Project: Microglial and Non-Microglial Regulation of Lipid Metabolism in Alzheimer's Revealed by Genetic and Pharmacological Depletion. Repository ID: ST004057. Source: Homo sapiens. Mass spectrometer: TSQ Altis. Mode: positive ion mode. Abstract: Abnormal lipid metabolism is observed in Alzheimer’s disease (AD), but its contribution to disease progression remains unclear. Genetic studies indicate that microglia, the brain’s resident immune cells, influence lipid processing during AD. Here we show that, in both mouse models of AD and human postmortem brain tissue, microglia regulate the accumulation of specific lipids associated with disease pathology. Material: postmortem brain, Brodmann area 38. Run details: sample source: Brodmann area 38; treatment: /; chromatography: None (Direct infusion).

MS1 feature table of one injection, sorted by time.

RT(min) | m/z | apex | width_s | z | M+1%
5.91 | 683.5 | 1.0e6 | 3 | - | -
5.91 | 704.1 | 4.2e5 | 9 | 1 | 71
5.91 | 636.3 | 4.0e5 | 22 | - | -
5.91 | 685.1 | 3.5e5 | 14 | - | -
5.91 | 686.2 | 3.5e5 | 30 | - | -
5.91 | 972.7 | 3.4e5 | 16 | - | -
5.91 | 827.9 | 3.4e5 | 5 | - | -
5.91 | 916.3 | 2.9e5 | 20 | - | -
5.91 | 892.2 | 2.8e5 | 9 | - | -
5.92 | 707.5 | 6.2e5 | 10 | - | -
5.92 | 871.8 | 4.9e5 | 12 | 1 | 82
5.92 | 706.4 | 4.4e5 | 32 | - | -
5.92 | 661.8 | 3.8e5 | 19 | - | -
5.92 | 646.5 | 3.0e5 | 7 | - | -
5.92 | 633.9 | 2.9e5 | 13 | - | -
5.92 | 860.8 | 2.9e5 | 22 | - | -
5.92 | 865.6 | 2.8e5 | 42 | 1 | 88
5.93 | 735.6 | 6.3e5 | 45 | - | -
5.93 | 666.5 | 4.8e5 | 17 | - | -
5.93 | 693.0 | 4.4e5 | 5 | - | -
5.93 | 665.5 | 4.0e5 | 5 | - | -
5.93 | 830.5 | 3.9e5 | 15 | - | -
5.93 | 698.4 | 3.5e5 | 17 | - | -
5.93 | 637.6 | 3.4e5 | 12 | - | -
5.93 | 659.5 | 3.3e5 | 22 | - | -
5.93 | 671.0 | 3.0e5 | 17 | - | -
5.93 | 602.7 | 2.8e5 | 33 | - | -
5.95 | 603.4 | 8.7e5 | 5 | - | -
5.95 | 939.7 | 3.9e5 | 8 | - | -
5.96 | 733.5 | 6.7e5 | 7 | - | -
5.96 | 700.2 | 4.1e5 | 25 | - | -
5.96 | 924.7 | 3.0e5 | 28 | - | -
5.96 | 911.0 | 3.0e5 | 10 | - | -
5.96 | 837.0 | 2.7e5 | 7 | - | -
5.97 | 613.2 | 5.7e5 | 18 | - | -
5.97 | 614.5 | 5.0e5 | 10 | - | -
5.97 | 718.8 | 4.9e5 | 23 | - | -
5.97 | 612.5 | 4.1e5 | 10 | - | -
5.97 | 613.9 | 3.8e5 | 18 | - | -
5.97 | 731.6 | 3.6e5 | 13 | - | -
5.97 | 715.7 | 3.4e5 | 29 | - | -
5.97 | 860.4 | 3.2e5 | 14 | - | -
5.97 | 638.2 | 2.9e5 | 10 | - | -
5.99 | 840.0 | 4.5e5 | 11 | - | -
5.99 | 903.0 | 3.9e5 | 8 | 1 | 63
5.99 | 667.1 | 3.8e5 | 29 | - | -
5.99 | 700.9 | 3.2e5 | 14 | - | -
5.99 | 884.6 | 3.2e5 | 45 | - | -
5.99 | 934.6 | 2.9e5 | 15 | - | -
6.00 | 735.3 | 4.3e5 | 10 | - | -
6.00 | 641.7 | 3.8e5 | 10 | - | -
6.00 | 635.8 | 3.6e5 | 36 | - | -
6.00 | 844.1 | 3.1e5 | 11 | - | -
6.00 | 687.6 | 2.9e5 | 10 | - | -
6.00 | 867.5 | 2.8e5 | 24 | - | -
6.01 | 631.5 | 1.1e6 | 6 | 1 | 48
6.01 | 723.7 | 9.2e5 | 5 | - | -
6.01 | 629.6 | 7.3e5 | 11 | - | -
6.01 | 630.6 | 6.1e5 | 5 | - | -
6.01 | 754.8 | 4.7e5 | 6 | - | -
6.01 | 630.1 | 4.7e5 | 14 | - | -
6.01 | 830.7 | 3.9e5 | 19 | - | -
6.01 | 828.6 | 3.3e5 | 71 | - | -
6.01 | 942.8 | 2.8e5 | 8 | - | -
6.03 | 658.1 | 6.5e5 | 4 | 1 | 37
6.03 | 657.4 | 4.5e5 | 16 | - | -
6.03 | 656.3 | 4.3e5 | 26 | - | -
6.03 | 647.3 | 3.9e5 | 32 | - | -
6.03 | 726.3 | 3.8e5 | 5 | - | -
6.03 | 600.8 | 3.7e5 | 14 | - | -
6.03 | 881.8 | 3.5e5 | 9 | - | -
6.03 | 644.4 | 3.5e5 | 6 | - | -
6.03 | 882.7 | 3.3e5 | 30 | - | -
6.03 | 823.3 | 3.1e5 | 14 | - | -
6.04 | 890.5 | 5.6e5 | 9 | - | -
6.04 | 636.4 | 3.9e5 | 22 | - | -
6.04 | 622.6 | 3.8e5 | 18 | - | -
6.04 | 664.2 | 2.8e5 | 17 | - | -
6.05 | 876.4 | 4.7e5 | 20 | - | -
6.05 | 699.4 | 4.6e5 | 9 | - | -
6.05 | 877.8 | 4.2e5 | 7 | - | -
6.05 | 631.1 | 3.9e5 | 23 | - | -
6.05 | 853.3 | 3.2e5 | 11 | - | -
6.05 | 864.7 | 3.0e5 | 19 | - | -
6.05 | 621.6 | 3.0e5 | 10 | - | -
6.05 | 891.0 | 2.8e5 | 15 | - | -
6.05 | 921.1 | 2.7e5 | 11 | - | -
6.07 | 650.5 | 3.5e5 | 7 | - | -
6.07 | 659.9 | 3.4e5 | 13 | - | -
6.07 | 674.0 | 3.3e5 | 7 | - | -
6.07 | 721.6 | 3.2e5 | 22 | - | -
6.07 | 824.1 | 3.1e5 | 6 | - | -
6.07 | 719.2 | 3.1e5 | 14 | - | -
6.07 | 634.7 | 3.0e5 | 20 | - | -
6.07 | 837.4 | 2.8e5 | 40 | - | -
6.07 | 887.1 | 2.8e5 | 11 | - | -
6.08 | 706.6 | 5.8e5 | 5 | - | -
6.08 | 935.5 | 4.2e5 | 14 | 1 | 66
6.08 | 705.8 | 3.6e5 | 15 | - | -
6.08 | 935.0 | 3.3e5 | 9 | - | -
